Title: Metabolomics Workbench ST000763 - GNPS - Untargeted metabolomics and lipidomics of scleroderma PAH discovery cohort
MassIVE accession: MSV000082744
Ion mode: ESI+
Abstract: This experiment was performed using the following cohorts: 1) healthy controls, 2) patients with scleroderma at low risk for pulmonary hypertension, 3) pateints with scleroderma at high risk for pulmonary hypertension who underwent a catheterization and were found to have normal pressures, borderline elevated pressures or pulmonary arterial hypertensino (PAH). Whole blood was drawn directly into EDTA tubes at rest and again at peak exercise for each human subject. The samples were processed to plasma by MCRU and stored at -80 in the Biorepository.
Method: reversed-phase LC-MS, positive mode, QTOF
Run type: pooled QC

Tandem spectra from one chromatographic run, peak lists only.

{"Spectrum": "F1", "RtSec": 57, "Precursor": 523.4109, "masses": [506.2226,523.4175,385.2888,355.2109,105.0669,59.0618,463.1859,443.3340,505.2200,100.1162,506.1975,463.1404,463.1647,403.1755,365.1153,365.1308,106.0741,88.1138,119.0430,386.1608,365.1483], "heights": [1000,341,330,211,168,158,151,118,95,63,63,60,60,56,54,54,43,39,31,28,27]}

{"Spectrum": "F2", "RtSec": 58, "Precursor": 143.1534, "masses": [143.1547,101.1092,59.0625,84.0828,82.9951,102.0896,125.0262,101.0339], "heights": [1000,114,106,50,21,14,7,6]}

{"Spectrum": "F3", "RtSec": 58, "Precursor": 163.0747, "masses": [105.0341,163.0757,77.0409,51.0289,102.9678], "heights": [1000,832,715,148,30]}

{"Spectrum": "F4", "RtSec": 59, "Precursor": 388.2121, "masses": [388.2136,163.0678,371.2359,163.0737,343.1487], "heights": [1000,148,89,89,43]}

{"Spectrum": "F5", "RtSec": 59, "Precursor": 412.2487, "masses": [100.1130,412.2491,83.0873,55.0579], "heights": [1000,862,100,26]}

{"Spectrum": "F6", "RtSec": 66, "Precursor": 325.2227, "masses": [325.2210,265.1468,208.1751,59.0622,88.1163,283.1573,59.0708,224.1245,149.0206,136.0368,223.1114], "heights": [1000,405,236,200,142,92,84,82,67,42,27]}

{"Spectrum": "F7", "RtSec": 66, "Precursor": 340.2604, "masses": [74.0980,340.2571,100.1168,323.1665,323.2629,199.1481,323.1881,213.1171,170.0799,323.2439,257.9634,127.0801], "heights": [1000,585,115,88,88,87,66,54,48,22,20,14]}

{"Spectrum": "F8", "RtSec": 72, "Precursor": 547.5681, "masses": [256.3008,547.5691,184.0737], "heights": [1000,467,14]}

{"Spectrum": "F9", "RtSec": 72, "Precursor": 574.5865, "masses": [256.3005,574.5907,257.3033,258.3063,184.0728,271.3186], "heights": [1000,341,109,17,17,14]}

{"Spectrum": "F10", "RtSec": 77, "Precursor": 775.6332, "masses": [775.6334,256.2994,616.1769,715.2805,257.3030,520.3489,557.1495,542.3173,557.1676,715.3126], "heights": [1000,766,399,23,17,14,13,10,9,8]}

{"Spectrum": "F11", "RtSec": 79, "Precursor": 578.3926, "masses": [520.3400,578.3944,184.0731,502.3289,104.1082], "heights": [1000,131,131,68,24]}

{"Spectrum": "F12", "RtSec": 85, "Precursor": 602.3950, "masses": [544.3427,542.3150,602.3950,479.1889,184.0723,540.2377,526.3401,486.2823,104.1048,541.1485,503.2859,481.1779,542.1996,526.3094,483.2283,439.2136,437.2075,100.1111,540.2935,541.1583,540.3148,481.1983,479.2044,566.4412], "heights": [1000,160,160,133,102,92,68,59,59,49,48,47,40,39,37,36,36,31,30,20,20,19,19,10]}

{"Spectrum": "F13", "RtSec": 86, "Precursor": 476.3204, "masses": [476.3164,74.0979], "heights": [1000,600]}

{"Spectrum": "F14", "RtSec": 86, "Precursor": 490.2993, "masses": [88.1128,88.0769,403.2272], "heights": [1000,488,39]}

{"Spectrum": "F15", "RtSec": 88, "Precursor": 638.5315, "masses": [638.5344,100.1124,534.2820,184.0722,578.3443,521.4164,496.3505,560.3829,578.3895,496.3266,580.3633,518.3246,577.3801,578.3713,620.3911,83.0874,578.4241,185.0773,521.4510,104.1049,534.3192,518.3093,621.4673,620.4017,518.3535,279.2347,478.2795,578.3153,256.3014,560.3525,425.2162,313.2736,578.2554,539.4634,503.4105,219.1706], "heights": [1000,202,127,68,46,34,32,30,29,23,22,20,19,16,14,12,11,11,10,10,10,10,9,9,8,8,8,7,7,7,7,6,6,5,5,5]}

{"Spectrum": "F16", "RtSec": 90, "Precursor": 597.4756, "masses": [496.3389,498.3428,497.3417,597.4800,535.2903,184.0729,104.1077,518.3183,479.2603,478.3343,537.2714,185.0737,480.3365,59.0628,479.3312,420.1942,478.2297,478.3218,579.4196,567.2938,538.2686,517.3615,285.0206,256.3091,186.0788,434.1898,517.3383,258.1047,580.4495,534.2827,537.3026,240.0979,580.4036,567.2148,544.4028,515.7415], "heights": [1000,926,714,322,320,247,113,86,79,70,55,50,47,47,43,38,37,36,33,26,21,21,21,20,19,19,18,16,15,14,13,12,11,11,11,11]}

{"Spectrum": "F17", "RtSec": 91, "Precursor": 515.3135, "masses": [515.3101,478.3276,104.1086,431.1827,485.7778,478.2501,478.2988,162.9476,478.3428,295.1927,431.1622,419.1982,316.9482,184.0785], "heights": [1000,115,112,78,58,49,41,36,29,26,16,15,13,10]}

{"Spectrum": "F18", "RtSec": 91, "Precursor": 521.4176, "masses": [184.0733,521.4189,503.4104,503.3345,462.2625,185.0763,104.1086,391.3584,125.0007,461.2511,504.2646,485.3934,105.1102,259.1078,467.3940,86.0971,338.2834,245.2286,213.1682,101.0640,405.3796,316.2843,123.1199,361.3157,343.2634], "heights": [1000,915,367,347,312,238,136,98,84,81,80,68,62,57,55,55,49,49,49,38,36,35,34,34,33]}

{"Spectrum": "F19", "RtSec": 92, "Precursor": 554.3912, "masses": [496.3406,184.0723,554.3890,478.3289,104.1077,313.2713], "heights": [1000,173,128,60,29,12]}

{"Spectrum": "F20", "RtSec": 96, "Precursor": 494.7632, "masses": [256.3055,184.0731,478.3203,431.1766,478.3490,477.3617,477.2692,256.2857,104.1072], "heights": [1000,824,607,577,304,303,303,222,71]}

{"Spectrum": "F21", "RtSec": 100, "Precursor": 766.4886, "masses": [518.3207,766.4831,519.3272,459.2477,460.2489,184.0727,707.3356,619.1871,618.1748,104.1081,706.2217,534.3021,545.3405,544.3445,686.5213,496.3404,617.1801,706.4074,617.1571,748.4497,146.9764,706.2592,486.2762,748.3868], "heights": [1000,514,402,275,90,55,53,49,46,44,31,30,27,25,24,23,20,19,17,16,16,16,15,13]}

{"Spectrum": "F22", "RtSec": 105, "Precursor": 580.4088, "masses": [522.3560,580.4085,184.0735,504.3464,104.1072], "heights": [1000,166,125,61,24]}

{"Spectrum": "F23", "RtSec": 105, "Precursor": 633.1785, "masses": [616.1800,633.1804,498.1507,571.1882,615.1836,571.1578,560.1550,557.1572,573.1532,615.1581,556.1499,299.1458,542.1381,555.1523,574.1674,511.1436,501.1185,543.1540,525.1743,556.1032,545.1376], "heights": [1000,958,355,213,131,118,101,93,74,57,54,53,41,39,32,30,29,20,20,10,10]}

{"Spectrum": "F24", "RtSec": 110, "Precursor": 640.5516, "masses": [640.5510,100.1138,580.4007,577.4761,184.0726,281.2443,317.2743,622.3740,595.4631,580.3295,605.4565,185.0804,83.0850,581.3068,579.3978,356.2069,638.5192,622.4688,577.5157], "heights": [1000,198,70,48,29,25,22,21,16,14,14,12,12,11,11,11,7,6,6]}

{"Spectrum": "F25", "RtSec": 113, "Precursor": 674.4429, "masses": [614.1818,674.4352,616.1746,184.0735,615.2811,555.1669,614.3155,614.3304,557.1554,555.1479,124.9963,638.4324], "heights": [1000,904,548,254,33,33,28,26,26,18,13,10]}

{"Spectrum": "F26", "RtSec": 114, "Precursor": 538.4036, "masses": [480.3460,503.4130,521.4175,478.1823,477.1844,467.3908,532.3311,503.3912,473.2625,485.3983,435.2472,497.2704,375.2702,240.0901,476.2018,104.1078,393.2988,184.0781], "heights": [1000,344,230,172,106,73,65,49,42,42,40,32,28,22,21,20,19,13]}

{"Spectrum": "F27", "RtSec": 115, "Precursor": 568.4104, "masses": [510.3555,568.4075,184.0734,492.3453,104.1075], "heights": [1000,129,116,57,27]}

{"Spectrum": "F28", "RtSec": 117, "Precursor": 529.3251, "masses": [529.3250,492.3417,327.2820,104.1073,499.7901,445.2074,492.2657,162.9463,86.0984,470.2702,181.0308,492.3684,240.0957,489.2212], "heights": [1000,217,120,93,85,76,39,38,31,22,14,11,8,6]}

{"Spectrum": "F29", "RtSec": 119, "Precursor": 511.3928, "masses": [184.0737,493.3488,185.0766,104.1081,125.0003,105.1117,328.2940,86.0981,434.2766,509.7315,258.1107,166.0628,327.2920], "heights": [1000,522,302,217,69,65,61,42,28,27,23,20,18]}

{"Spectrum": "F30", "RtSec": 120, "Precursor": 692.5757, "masses": [692.5804,100.1134,630.3091,284.3317,184.0742,632.3207,633.3221,632.4305,575.4676,649.4411,593.4786,632.3994,649.4598,279.2329,632.2907,634.3954,256.3047,532.3279,528.2132,674.4595,262.0785,532.3544,634.4323,510.3593,527.1978,55.0574,295.1135,632.1897,589.2387,529.2131,527.2797,83.0909,674.4376,656.4592,104.1109,509.3383], "heights": [1000,148,85,68,55,54,42,39,36,26,21,20,20,19,16,15,15,15,11,10,10,10,9,9,9,8,8,8,7,7,7,7,6,6,5,5]}

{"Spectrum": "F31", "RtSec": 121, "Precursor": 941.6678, "masses": [532.3362,533.3405,941.6627,473.2634,474.2630,531.6495,104.1091], "heights": [1000,939,692,117,60,17,12]}

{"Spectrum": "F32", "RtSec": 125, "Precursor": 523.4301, "masses": [184.0726,505.4248,523.4340,505.3431,185.0716,463.1667,505.3605,104.1089,403.1858,419.3068,419.2057,463.3079,403.2028,359.1938,464.2517,446.2859,105.1172,126.0023,487.4288,469.3885,373.9817,125.0022,153.1245,463.0786,184.0927,166.0621], "heights": [1000,930,819,491,373,275,240,206,149,129,109,105,93,88,80,79,74,63,62,60,54,52,46,40,38,36]}

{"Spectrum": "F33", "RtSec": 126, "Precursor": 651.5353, "masses": [651.5319,184.0735,185.0770,59.0627,591.3812,591.2971,607.4011,613.4344,607.3461,345.2194], "heights": [1000,970,240,148,71,43,38,25,25,24]}

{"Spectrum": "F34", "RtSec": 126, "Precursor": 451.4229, "masses": [352.3233,451.4276,100.1136,335.3029,433.3692,415.3600,301.2039,295.1913,83.0862,109.1007], "heights": [1000,886,351,312,213,104,89,86,47,18]}

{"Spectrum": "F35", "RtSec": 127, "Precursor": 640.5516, "masses": [640.5525,577.4776,100.1133,559.4770,580.3983,523.4468,541.4403,279.2360,595.5051,580.3336,301.2156,405.3720,580.3553,587.4745,580.4229,559.5056,638.4338,604.2926,429.3528,595.4753,393.3697,622.4355,605.4597,297.2451,524.3682,261.2236,256.2901,83.0868,580.4332,59.0665,478.3337], "heights": [1000,126,111,79,68,53,43,38,37,28,25,23,20,18,15,14,12,12,10,10,10,9,9,8,8,8,8,7,6,6,5]}

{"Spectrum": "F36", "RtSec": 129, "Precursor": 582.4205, "masses": [524.3731,184.0734,582.4235,506.3736,522.3732,125.0008,100.1121,462.2921,547.4135], "heights": [1000,381,204,27,16,13,12,12,12]}

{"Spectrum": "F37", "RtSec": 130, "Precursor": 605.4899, "masses": [547.3531,605.4894,488.2928,545.3471,487.2838,485.2954,59.0636,508.4367,184.0784,587.4442,146.9852,587.4706,353.2041,545.3145,545.3687,342.3157,74.0950,355.2216,59.0682,341.2967,588.4363,587.3984,509.2886,339.2490,327.2505,545.2993,543.3322,488.2690,485.1550,485.3127,588.4072], "heights": [1000,860,521,214,150,146,141,122,113,111,93,82,67,63,63,63,53,51,51,50,49,49,46,37,37,32,32,30,30,30,16]}

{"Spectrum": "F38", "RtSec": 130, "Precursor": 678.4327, "masses": [618.1837,678.4382,617.1782,184.0732,616.1745,616.2245,559.1790,524.3689,557.1881,616.1528], "heights": [1000,358,139,86,22,21,18,14,12,12]}

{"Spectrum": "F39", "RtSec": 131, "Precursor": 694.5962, "masses": [694.5956,634.4375,574.4210,579.5358,100.1128,184.0731,635.3347,636.4166,573.4196,377.1969,511.3392,577.4746,633.4280,595.4845,559.4606,559.4889,573.3937,574.2830,297.2322,634.3296,677.5001,656.4276,83.0867,378.2028,253.2614,438.2168,652.4252,575.4319,524.3923,315.2588], "heights": [1000,603,492,294,128,112,101,70,69,43,42,27,27,23,14,14,14,13,13,12,11,10,8,8,7,7,7,7,6,6]}

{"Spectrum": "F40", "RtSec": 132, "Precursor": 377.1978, "masses": [377.1997,256.9660,317.1812,295.1895,295.2018,98.9800], "heights": [1000,643,326,162,92,85]}
